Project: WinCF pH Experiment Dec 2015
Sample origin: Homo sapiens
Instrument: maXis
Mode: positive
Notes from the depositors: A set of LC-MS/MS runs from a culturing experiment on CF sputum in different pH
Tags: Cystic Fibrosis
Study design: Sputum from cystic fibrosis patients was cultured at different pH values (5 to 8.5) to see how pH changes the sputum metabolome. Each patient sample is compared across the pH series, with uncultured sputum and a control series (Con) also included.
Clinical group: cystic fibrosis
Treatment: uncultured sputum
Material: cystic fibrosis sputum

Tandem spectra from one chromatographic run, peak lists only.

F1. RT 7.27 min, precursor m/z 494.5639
104.1070	79
104.1212	105
124.9991	97
131.0945	77
136.9347	66
163.1436	93
171.1356	79
184.0704	100
219.0872	68
240.0294	87
242.2850	203
246.1724	84
251.2133	71
251.2605	85
253.0693	85
258.1385	76
264.2683	89
266.2044	77
292.1244	71
313.2039	66
320.3313	82
325.2542	103
331.2038	66
334.0244	71
339.7748	72
341.2898	69
343.1874	106
343.2206	84
349.1718	71
357.2264	66
375.1460	71
413.3284	72
418.3083	119
464.3514	64
476.2279	93
494.5658	999

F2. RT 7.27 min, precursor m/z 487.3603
119.0835	108
120.0878	131
122.0739	92
130.0859	123
137.1348	104
140.0695	94
161.0354	127
165.0870	94
165.1607	106
200.9930	123
213.0997	100
229.1514	86
231.1750	88
257.1397	125
261.0627	108
270.1270	88
286.3197	85
286.3433	83
291.2349	83
291.2688	81
323.2532	86
324.3156	81
338.3545	94
342.1718	98
347.2429	90
365.3206	86
367.3363	92
382.1474	90
389.2610	98
390.2339	83
419.1829	85
421.3265	86
423.2424	115
447.2758	190
477.2480	144
487.3610	999

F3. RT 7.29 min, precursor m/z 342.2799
102.0547	249
106.0877	269
109.1250	259
119.0881	259
132.0864	259
146.0656	243
150.0541	300
153.1503	233
155.1024	373
157.0145	368
159.1147	249
163.0758	471
183.8402	300
184.0755	430
185.0686	264
186.8740	243
200.2046	285
207.0921	249
219.2048	254
221.1132	254
228.1202	238
244.1895	357
262.2518	388
264.2695	378
268.2385	305
283.1229	259
283.2768	321
284.1306	352
286.3113	507
296.2874	264
297.2909	362
298.2790	564
324.3220	280
325.3257	238
335.0168	274
340.3557	999

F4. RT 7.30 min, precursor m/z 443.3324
123.0421	76
123.1171	67
129.1376	110
137.0416	68
158.1449	60
163.0191	76
170.9197	71
180.1181	87
184.0712	114
215.1329	68
225.1247	77
255.2115	81
261.1332	61
263.2480	61
280.3036	78
281.6998	74
282.0135	85
284.0067	71
289.1859	76
295.1867	71
298.0729	65
300.9145	73
321.2190	77
323.3173	64
331.2144	71
340.2269	68
343.1946	73
355.2115	61
384.2018	68
385.7932	69
387.1570	78
415.1873	61
421.4936	82
438.2594	78
441.3277	86
443.3319	999

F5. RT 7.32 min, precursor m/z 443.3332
121.0655	60
125.0456	61
137.1346	60
140.0717	80
149.0452	65
154.9315	48
165.1120	66
180.9576	72
198.9856	55
211.1423	55
212.1053	61
240.0877	49
244.9510	50
249.1409	44
252.1465	62
261.1235	62
264.2616	61
266.2787	83
273.1409	44
276.1223	50
296.2941	66
303.2084	47
305.2333	55
321.2072	103
323.2170	59
326.0251	47
329.1769	72
337.1902	59
338.1969	55
339.2156	63
342.1898	84
344.2116	54
379.1489	49
385.2036	74
441.1437	59
443.3343	999

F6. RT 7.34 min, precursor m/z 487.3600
104.1129	111
107.0871	88
119.0898	83
120.9671	97
140.0811	81
176.1094	99
176.9885	92
191.0465	101
195.0069	104
211.1279	85
220.0295	99
228.9983	87
258.0346	97
258.2691	88
264.2642	113
266.2884	113
281.1360	87
300.2181	106
310.1779	80
336.3569	92
337.2032	83
340.3462	97
361.7489	94
397.4290	115
420.2535	85
429.3656	94
435.7948	92
436.3635	94
443.2380	83
445.2666	263
446.2559	87
446.2858	134
453.3308	85
479.3211	110
484.4179	108
487.3582	999

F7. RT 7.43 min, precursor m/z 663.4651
108.0416	72
133.0842	106
139.0688	80
144.0663	102
152.0574	72
155.0329	62
168.0648	86
180.1233	103
184.0738	306
186.0715	67
187.0805	69
195.0014	56
204.0853	60
232.0793	107
233.0767	85
250.2466	56
265.1639	71
265.2805	101
270.3161	63
274.0916	124
275.1090	82
283.2789	72
286.3117	58
292.0886	62
302.2607	68
315.0211	64
327.1926	59
360.1060	63
363.1984	58
365.1483	62
367.1411	60
514.3740	56
552.2836	67
604.6085	69
611.9283	64
663.4650	999

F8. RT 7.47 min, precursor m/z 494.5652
57.0239	33
124.9922	29
129.1081	40
133.0810	35
135.1191	38
145.0988	27
152.0892	34
153.1009	47
155.0057	26
182.1056	39
184.0726	88
197.9773	30
222.8812	35
236.2283	25
243.2861	31
254.2816	29
259.9746	31
265.2092	25
292.3040	31
313.2028	28
320.3264	44
321.2507	46
321.3353	88
344.2003	30
357.2372	39
372.2709	43
372.7773	31
399.2222	26
400.0948	31
411.3680	26
446.2731	27
473.1348	32
478.3204	35
492.3454	35
492.4311	28
494.5656	999

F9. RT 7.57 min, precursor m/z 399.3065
104.1089	33
111.1170	39
124.0894	38
125.0001	63
125.0745	33
145.0510	36
150.1393	33
158.9057	33
163.0144	42
165.0277	36
166.0661	38
167.0744	34
172.0416	49
178.1306	33
180.9621	44
184.0687	69
185.0766	33
188.0443	41
207.0977	35
217.1610	38
226.0203	36
234.0246	33
239.9706	34
280.1437	33
295.1919	46
297.2222	62
297.3079	38
311.2918	70
319.1935	47
321.2069	91
322.2023	33
331.2144	36
335.2386	39
337.2011	41
339.2241	111
399.3074	999

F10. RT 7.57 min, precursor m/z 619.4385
95.0501	123
104.1079	233
136.0800	110
138.0697	104
146.0895	138
158.0898	102
161.0807	117
165.0890	131
168.0622	115
185.0739	142
200.1454	93
205.0972	134
244.0807	119
247.2025	106
270.3260	159
284.1741	93
284.2880	104
291.2335	233
293.2123	134
309.1320	95
321.2580	95
323.2171	119
325.2000	95
339.2841	153
363.1379	98
373.2344	98
421.6648	132
444.4065	148
455.3224	125
462.1859	104
475.2085	117
499.1771	121
540.0102	166
606.5703	106
616.8558	129
619.4363	999

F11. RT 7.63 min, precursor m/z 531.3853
104.1069	68
106.0712	72
111.0583	72
112.9919	66
119.0898	59
137.0974	62
140.1446	61
169.0432	53
175.0926	56
189.1335	46
209.1568	80
240.2602	73
244.2608	64
278.2271	76
285.1735	47
299.2476	74
319.1947	61
329.1913	67
333.1381	49
342.0831	58
343.2011	79
343.3122	58
361.2273	100
399.4170	46
400.3074	47
405.2825	76
409.2018	49
433.1636	47
436.2307	58
473.2085	49
480.3618	65
490.3647	62
492.3298	56
504.3487	66
529.2865	58
531.3873	999

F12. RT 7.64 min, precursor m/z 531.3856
109.1021	73
117.0896	86
119.0854	161
120.0920	64
121.0611	71
135.0822	67
139.0595	80
163.0749	61
174.0788	61
178.1147	83
184.0754	90
197.1503	67
213.0821	69
221.1485	79
247.1244	86
249.1504	88
258.2755	57
263.1189	93
266.2657	80
279.1896	63
281.0994	73
311.9836	87
313.2010	64
337.2069	68
343.1907	127
349.2792	64
359.1900	69
366.3573	64
431.2296	63
434.2898	61
438.3383	87
460.2263	63
478.3226	57
487.1608	97
492.1931	69
531.3866	999
